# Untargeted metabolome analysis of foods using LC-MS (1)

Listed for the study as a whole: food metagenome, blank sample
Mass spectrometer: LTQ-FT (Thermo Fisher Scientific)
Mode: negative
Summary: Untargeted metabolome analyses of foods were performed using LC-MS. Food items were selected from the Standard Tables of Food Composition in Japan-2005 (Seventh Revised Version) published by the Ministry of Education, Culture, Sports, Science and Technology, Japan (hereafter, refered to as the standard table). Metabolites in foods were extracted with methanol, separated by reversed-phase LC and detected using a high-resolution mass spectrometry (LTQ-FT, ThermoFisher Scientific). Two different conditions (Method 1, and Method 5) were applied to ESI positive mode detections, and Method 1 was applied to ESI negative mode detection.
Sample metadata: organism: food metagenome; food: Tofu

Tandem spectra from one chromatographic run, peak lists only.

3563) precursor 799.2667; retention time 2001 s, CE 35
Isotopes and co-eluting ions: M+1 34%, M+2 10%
341.284 (6)
371.217 (21)
389.050 (13)
403.200 (10)
425.317 (10)
470.470 (14)
595.073 (12)
684.401 (24)
693.583 (5)
712.787 (4)
737.349 (13)
739.128 (21)
754.210 (5)
763.032 (7)
764.246 (5)
775.615 (35)
780.340 (5)
781.536 (100)
782.825 (6)

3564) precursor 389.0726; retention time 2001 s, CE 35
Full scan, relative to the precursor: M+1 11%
128.888 (5)
146.988 (5)
172.964 (6)
190.964 (100)
209.136 (6)
343.002 (4)
371.025 (29)

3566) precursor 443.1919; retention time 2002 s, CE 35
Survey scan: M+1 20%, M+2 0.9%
125.141 (4)
131.024 (11)
143.085 (28)
148.814 (13)
159.022 (27)
161.014 (32)
162.988 (2)
171.097 (8)
179.090 (28)
189.124 (64)
207.007 (2)
219.153 (70)
237.185 (100)
254.147 (4)
263.234 (20)
281.244 (39)
381.172 (10)
409.225 (3)
425.248 (43)

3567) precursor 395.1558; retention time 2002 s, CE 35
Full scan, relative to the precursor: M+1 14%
124.852 (23)
143.016 (6)
233.105 (26)
247.108 (5)
251.188 (40)
271.214 (6)
273.138 (2)
275.190 (5)
277.206 (5)
289.342 (2)
293.113 (100)
295.295 (6)
303.229 (20)
315.187 (5)
319.279 (23)
321.236 (6)
333.219 (41)
339.194 (8)
351.138 (45)
359.216 (9)
377.203 (48)

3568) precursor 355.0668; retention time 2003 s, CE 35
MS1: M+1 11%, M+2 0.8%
147.077 (4)
172.976 (2)
190.990 (100)
192.072 (13)
209.030 (32)
210.013 (5)
337.133 (10)
338.166 (4)

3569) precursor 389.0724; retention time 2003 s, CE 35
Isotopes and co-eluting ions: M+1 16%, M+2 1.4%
128.939 (3)
147.002 (10)
172.971 (8)
191.060 (100)
197.159 (2)
208.989 (7)
371.106 (24)

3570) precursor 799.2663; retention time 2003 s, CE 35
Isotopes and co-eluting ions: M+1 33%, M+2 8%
327.125 (12)
370.339 (5)
470.500 (13)
492.438 (30)
506.694 (10)
595.127 (75)
616.247 (8)
626.311 (17)
660.735 (11)
667.491 (7)
668.691 (10)
683.490 (58)
697.416 (7)
705.255 (13)
752.841 (11)
755.277 (41)
762.999 (8)
764.349 (19)
780.386 (11)
781.305 (100)
782.438 (33)
789.354 (32)

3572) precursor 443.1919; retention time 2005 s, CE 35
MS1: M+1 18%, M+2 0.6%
142.936 (37)
148.902 (10)
159.203 (2)
161.013 (52)
178.963 (3)
189.129 (11)
191.123 (3)
201.049 (15)
207.032 (15)
219.152 (58)
227.141 (4)
237.222 (100)
281.245 (46)
286.296 (6)
295.355 (6)
307.057 (8)
322.977 (2)
331.711 (4)
347.092 (5)
380.964 (10)
401.131 (4)
405.445 (9)
425.222 (38)

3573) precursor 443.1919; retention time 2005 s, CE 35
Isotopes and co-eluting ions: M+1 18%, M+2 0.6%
143.053 (56)
148.861 (14)
159.025 (4)
161.100 (72)
171.097 (7)
176.991 (6)
178.941 (22)
189.098 (40)
201.217 (20)
204.136 (4)
207.085 (9)
219.017 (74)
220.128 (7)
237.192 (100)
238.235 (14)
263.263 (15)
264.287 (6)
269.282 (3)
281.155 (43)
282.127 (15)
354.017 (3)
380.890 (8)
382.249 (4)
383.264 (3)
400.365 (11)
414.501 (8)
425.221 (57)
426.313 (29)

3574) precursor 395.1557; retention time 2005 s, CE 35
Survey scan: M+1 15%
124.944 (23)
142.817 (6)
233.129 (24)
247.031 (4)
251.196 (35)
277.313 (3)
293.056 (100)
303.242 (4)
319.368 (2)
321.141 (2)
333.111 (23)
339.273 (13)
351.134 (22)
377.242 (9)

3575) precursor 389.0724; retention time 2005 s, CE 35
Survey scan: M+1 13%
128.913 (4)
147.048 (8)
173.023 (8)
190.974 (100)
197.052 (4)
209.075 (9)
371.121 (31)

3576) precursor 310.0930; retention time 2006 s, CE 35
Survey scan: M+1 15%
128.913 (36)
180.081 (6)
292.116 (100)

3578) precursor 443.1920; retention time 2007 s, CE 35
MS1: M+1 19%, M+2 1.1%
125.029 (6)
129.013 (8)
130.907 (53)
142.897 (88)
145.178 (3)
149.055 (9)
152.965 (2)
157.097 (5)
160.992 (82)
178.952 (3)
189.134 (48)
201.119 (35)
204.206 (9)
219.154 (80)
237.225 (100)
253.094 (4)
263.264 (20)
281.125 (69)
304.880 (7)
325.110 (5)
330.411 (4)
369.946 (3)
381.241 (3)
397.159 (12)
398.461 (6)
399.212 (4)
401.377 (4)
425.265 (77)

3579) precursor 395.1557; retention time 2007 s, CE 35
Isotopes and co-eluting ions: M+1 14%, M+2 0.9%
124.924 (23)
142.871 (8)
233.136 (21)
251.102 (40)
293.117 (100)
333.125 (24)
339.256 (6)
351.290 (19)
377.201 (3)

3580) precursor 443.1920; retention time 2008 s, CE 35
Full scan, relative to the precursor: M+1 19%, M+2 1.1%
125.005 (5)
126.136 (8)
130.940 (23)
143.013 (63)
149.020 (13)
159.003 (13)
160.985 (59)
177.079 (5)
178.891 (34)
189.099 (41)
207.174 (7)
219.159 (63)
224.102 (7)
237.088 (100)
238.103 (18)
263.153 (18)
281.140 (41)
312.148 (5)
322.974 (6)
328.267 (6)
338.097 (6)
358.207 (5)
382.208 (5)
399.226 (4)
400.360 (24)
414.353 (7)
425.339 (81)
426.353 (18)

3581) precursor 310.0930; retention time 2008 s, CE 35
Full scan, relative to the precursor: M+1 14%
128.985 (36)
180.074 (7)
292.117 (100)

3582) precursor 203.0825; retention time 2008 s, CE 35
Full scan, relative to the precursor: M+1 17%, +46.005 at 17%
115.936 (32)
141.968 (14)
159.094 (100)
172.956 (3)
186.070 (10)

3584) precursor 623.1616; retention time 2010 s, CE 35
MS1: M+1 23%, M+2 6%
415.202 (100)

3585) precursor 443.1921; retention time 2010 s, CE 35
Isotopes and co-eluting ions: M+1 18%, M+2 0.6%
131.012 (26)
142.967 (47)
144.003 (6)
148.989 (19)
161.005 (90)
162.066 (9)
177.045 (8)
178.896 (31)
189.060 (29)
201.098 (10)
219.125 (86)
237.249 (100)
238.059 (11)
264.253 (21)
281.246 (55)
282.268 (14)
286.240 (7)
327.083 (9)
370.754 (10)
384.236 (15)
398.062 (8)
399.059 (10)
400.329 (42)
407.917 (8)
425.336 (37)
426.368 (51)
430.302 (9)
435.167 (8)

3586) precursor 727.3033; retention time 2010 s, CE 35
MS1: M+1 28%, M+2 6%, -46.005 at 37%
196.821 (8)
251.145 (9)
321.038 (7)
327.327 (7)
355.371 (8)
371.134 (36)
387.282 (13)
389.292 (6)
399.268 (47)
417.182 (17)
461.253 (7)
475.019 (6)
515.288 (16)
524.374 (5)
529.329 (28)
534.244 (7)
559.257 (17)
568.982 (6)
570.872 (5)
582.718 (7)
607.394 (7)
681.549 (18)
692.560 (9)
696.385 (11)
705.476 (31)
708.452 (8)
709.484 (100)
710.469 (19)

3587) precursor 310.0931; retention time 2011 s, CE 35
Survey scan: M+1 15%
128.926 (27)
180.024 (6)
292.096 (100)

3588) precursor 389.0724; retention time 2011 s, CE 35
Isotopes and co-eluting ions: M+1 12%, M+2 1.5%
129.006 (4)
146.938 (7)
172.929 (6)
191.025 (100)
192.061 (11)
197.046 (3)
209.044 (10)
371.106 (20)
372.182 (9)

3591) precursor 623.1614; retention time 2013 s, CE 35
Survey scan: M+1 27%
415.208 (100)

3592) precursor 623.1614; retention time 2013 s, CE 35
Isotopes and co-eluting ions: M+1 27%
415.206 (100)
416.185 (28)

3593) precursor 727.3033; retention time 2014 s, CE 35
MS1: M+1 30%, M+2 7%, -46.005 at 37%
274.964 (3)
295.302 (3)
355.103 (3)
371.038 (3)
381.159 (2)
387.459 (4)
417.197 (2)
467.493 (7)
485.247 (5)
505.105 (3)
515.052 (4)
523.289 (3)
529.163 (30)
547.266 (3)
549.974 (5)
565.332 (3)
582.328 (5)
591.034 (6)
612.407 (3)
657.373 (3)
681.197 (7)
683.397 (8)
691.433 (15)
693.390 (3)
694.824 (4)
709.468 (100)
710.437 (27)
711.798 (2)

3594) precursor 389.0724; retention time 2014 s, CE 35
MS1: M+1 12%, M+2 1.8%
129.032 (5)
146.948 (8)
173.013 (6)
190.929 (100)
192.018 (16)
197.091 (2)
209.147 (10)
371.060 (26)
372.168 (11)

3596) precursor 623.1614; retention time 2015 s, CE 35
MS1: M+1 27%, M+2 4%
415.167 (100)

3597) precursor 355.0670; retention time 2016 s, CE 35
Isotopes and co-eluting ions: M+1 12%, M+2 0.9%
147.005 (3)
172.922 (3)
190.961 (100)
209.085 (32)
337.122 (11)

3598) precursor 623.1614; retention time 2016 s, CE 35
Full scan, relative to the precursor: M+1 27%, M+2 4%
415.231 (100)
416.254 (15)

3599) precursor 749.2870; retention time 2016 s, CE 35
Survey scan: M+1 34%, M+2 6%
443.268 (37)
485.272 (11)
525.304 (4)
587.247 (100)
629.285 (4)
731.322 (2)

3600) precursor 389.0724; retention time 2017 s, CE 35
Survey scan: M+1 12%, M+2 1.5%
118.881 (2)
129.001 (7)
142.983 (4)
146.901 (10)
148.000 (5)
173.033 (7)
173.989 (3)
190.946 (100)
191.998 (51)
209.022 (20)
210.029 (10)
344.296 (2)
371.085 (15)
372.140 (35)

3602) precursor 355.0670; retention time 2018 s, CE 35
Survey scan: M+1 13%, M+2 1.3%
146.995 (4)
172.922 (2)
190.972 (100)
209.077 (39)
337.115 (13)

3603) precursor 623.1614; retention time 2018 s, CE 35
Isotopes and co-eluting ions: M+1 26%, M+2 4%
415.185 (100)
416.207 (17)

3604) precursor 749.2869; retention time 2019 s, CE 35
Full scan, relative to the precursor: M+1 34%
443.260 (32)
485.296 (10)
525.343 (5)
587.319 (100)
629.358 (3)
731.363 (2)

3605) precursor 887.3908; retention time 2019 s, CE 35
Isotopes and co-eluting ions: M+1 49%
320.140 (3)
321.259 (7)
417.361 (22)
443.265 (48)
461.273 (22)
497.161 (22)
498.298 (3)
556.187 (4)
566.255 (4)
583.130 (5)
610.258 (5)
626.662 (4)
671.136 (10)
683.194 (7)
689.300 (11)
694.821 (4)
707.004 (5)
727.809 (3)
754.434 (3)
781.282 (5)
800.419 (5)
825.365 (4)
841.583 (5)
851.175 (15)
869.037 (100)
870.833 (6)
872.049 (12)
877.863 (7)

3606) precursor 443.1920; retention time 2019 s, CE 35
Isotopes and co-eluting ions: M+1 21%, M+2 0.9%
130.978 (17)
143.085 (57)
149.098 (12)
160.896 (24)
161.848 (9)
163.999 (22)
176.967 (24)
178.970 (50)
180.019 (8)
190.210 (14)
201.018 (19)
220.100 (61)
237.275 (23)
238.297 (89)
267.967 (9)
281.061 (24)
282.248 (18)
283.246 (33)
297.176 (10)
309.972 (14)
314.352 (10)
355.363 (15)
381.217 (34)
400.110 (30)
401.235 (24)
426.278 (36)
427.223 (69)
430.226 (100)

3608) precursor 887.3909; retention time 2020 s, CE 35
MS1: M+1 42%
321.274 (3)
351.145 (4)
417.393 (16)
425.278 (3)
438.526 (5)
443.308 (75)
461.358 (11)
497.285 (19)
565.394 (7)
571.386 (3)
573.391 (6)
582.100 (9)
600.675 (5)
647.284 (16)
660.498 (3)
683.440 (4)
689.337 (3)
710.957 (3)
738.667 (7)
755.609 (4)
774.190 (9)
784.367 (4)
820.389 (3)
827.360 (6)
843.526 (11)
851.286 (11)
855.160 (8)
869.200 (100)

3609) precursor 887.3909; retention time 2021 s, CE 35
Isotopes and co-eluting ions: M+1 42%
277.133 (9)
319.253 (7)
322.198 (11)
381.178 (16)
417.395 (38)
443.451 (31)
444.210 (23)
461.288 (10)
462.354 (48)
498.221 (20)
565.215 (17)
605.459 (9)
636.194 (17)
659.834 (8)
664.971 (47)
690.023 (17)
698.301 (14)
720.298 (21)
778.093 (6)
787.629 (23)
799.547 (7)
825.218 (7)
848.096 (7)
852.317 (9)
866.436 (18)
868.240 (14)
869.973 (100)
870.707 (12)

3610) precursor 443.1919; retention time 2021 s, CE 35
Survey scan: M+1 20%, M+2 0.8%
131.078 (13)
132.055 (12)
142.985 (35)
143.839 (9)
145.061 (16)
149.192 (19)
158.901 (9)
161.050 (36)
162.062 (27)
166.914 (11)
178.987 (15)
179.989 (14)
189.095 (12)
190.167 (27)
219.191 (32)
220.192 (43)
237.190 (51)
238.188 (100)
239.127 (18)
263.167 (12)
264.167 (15)
281.086 (21)
282.179 (62)
283.208 (27)
357.072 (9)
426.332 (44)
427.274 (36)
430.199 (94)

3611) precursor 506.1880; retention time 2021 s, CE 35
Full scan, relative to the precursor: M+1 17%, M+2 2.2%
443.266 (100)

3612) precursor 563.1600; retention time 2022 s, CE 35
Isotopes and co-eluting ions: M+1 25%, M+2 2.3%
419.187 (100)
461.089 (7)
467.306 (2)

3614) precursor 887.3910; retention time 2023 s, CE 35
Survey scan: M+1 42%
279.129 (4)
311.195 (4)
358.138 (6)
417.201 (19)
442.201 (5)
443.341 (49)
461.213 (14)
497.391 (8)
563.125 (6)
579.525 (3)
582.474 (3)
583.531 (11)
595.367 (4)
671.155 (5)
688.149 (11)
689.180 (14)
694.925 (4)
741.699 (4)
754.587 (3)
757.338 (4)
759.272 (8)
778.870 (5)
828.436 (4)
841.941 (6)
851.386 (17)
855.496 (13)
860.880 (10)
869.058 (100)

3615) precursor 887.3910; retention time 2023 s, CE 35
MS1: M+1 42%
272.800 (5)
286.094 (4)
391.453 (6)
418.512 (4)
443.031 (29)
444.228 (10)
461.112 (7)
463.157 (7)
577.388 (6)
584.672 (8)
601.550 (9)
689.638 (3)
724.087 (53)
725.997 (17)
755.489 (4)
756.583 (7)
778.245 (7)
839.379 (18)
841.886 (4)
843.947 (5)
844.633 (3)
848.815 (8)
852.197 (5)
854.952 (15)
858.540 (10)
865.384 (9)
870.181 (100)
871.521 (8)

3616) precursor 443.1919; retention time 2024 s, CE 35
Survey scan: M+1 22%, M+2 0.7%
131.003 (43)
132.035 (16)
142.981 (67)
144.084 (37)
145.099 (15)
149.011 (25)
159.119 (32)
160.884 (100)
161.861 (34)
177.039 (12)
179.017 (19)
180.041 (13)
190.183 (26)
208.050 (21)
219.122 (32)
220.155 (34)
221.059 (12)
237.156 (61)
238.215 (94)
239.208 (27)
264.270 (12)
282.236 (36)
283.169 (62)
381.193 (14)
415.014 (11)
426.342 (72)
427.213 (15)
430.079 (77)

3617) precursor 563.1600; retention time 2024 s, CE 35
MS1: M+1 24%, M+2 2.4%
419.187 (100)
461.031 (5)
467.230 (2)

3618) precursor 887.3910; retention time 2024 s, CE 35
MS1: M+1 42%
337.225 (10)
443.181 (9)
444.426 (4)
445.244 (48)
463.350 (43)
532.857 (15)
551.569 (5)
565.047 (20)
607.511 (4)
647.568 (8)
654.826 (13)
659.402 (11)
667.247 (24)
727.575 (62)
799.440 (6)
827.416 (20)
845.645 (8)
853.355 (11)
863.104 (21)
871.201 (100)

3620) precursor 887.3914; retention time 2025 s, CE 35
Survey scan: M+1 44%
305.195 (20)
372.001 (6)
417.222 (18)
418.285 (12)
443.290 (74)
444.396 (29)
461.420 (20)
462.223 (8)
497.382 (9)
499.280 (6)
690.282 (30)
726.516 (5)
735.297 (13)
749.739 (4)
764.215 (9)
773.333 (12)
791.661 (6)
826.257 (33)
844.654 (16)
852.323 (14)
857.373 (13)
858.926 (11)
862.538 (8)
870.098 (100)

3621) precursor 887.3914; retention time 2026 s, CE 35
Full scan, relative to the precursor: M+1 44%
283.169 (16)
331.212 (77)
341.366 (7)
371.187 (5)
417.296 (12)
443.275 (9)
444.348 (18)
445.393 (14)
446.069 (12)
463.412 (13)
545.218 (13)
607.534 (8)
672.690 (17)
689.073 (10)
715.065 (21)
727.565 (38)
742.980 (26)
760.532 (26)
844.540 (13)
845.300 (9)
846.456 (40)
847.696 (7)
853.207 (70)
871.187 (100)
872.561 (21)
877.244 (12)

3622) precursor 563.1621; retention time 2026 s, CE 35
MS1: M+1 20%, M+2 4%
419.165 (100)
461.116 (7)
467.290 (3)

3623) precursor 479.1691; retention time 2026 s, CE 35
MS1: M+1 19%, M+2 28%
163.968 (21)
180.116 (19)
232.065 (17)
263.049 (49)
267.259 (19)
287.134 (38)
293.008 (16)
300.036 (48)
301.129 (13)
303.359 (13)
317.042 (17)
330.696 (100)
349.334 (55)
350.147 (14)
391.134 (19)
397.142 (17)
433.343 (23)
435.056 (39)
440.825 (14)
443.437 (97)
445.536 (76)
449.376 (35)
459.061 (51)
461.207 (47)

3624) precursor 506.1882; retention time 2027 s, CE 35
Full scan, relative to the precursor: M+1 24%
443.265 (100)
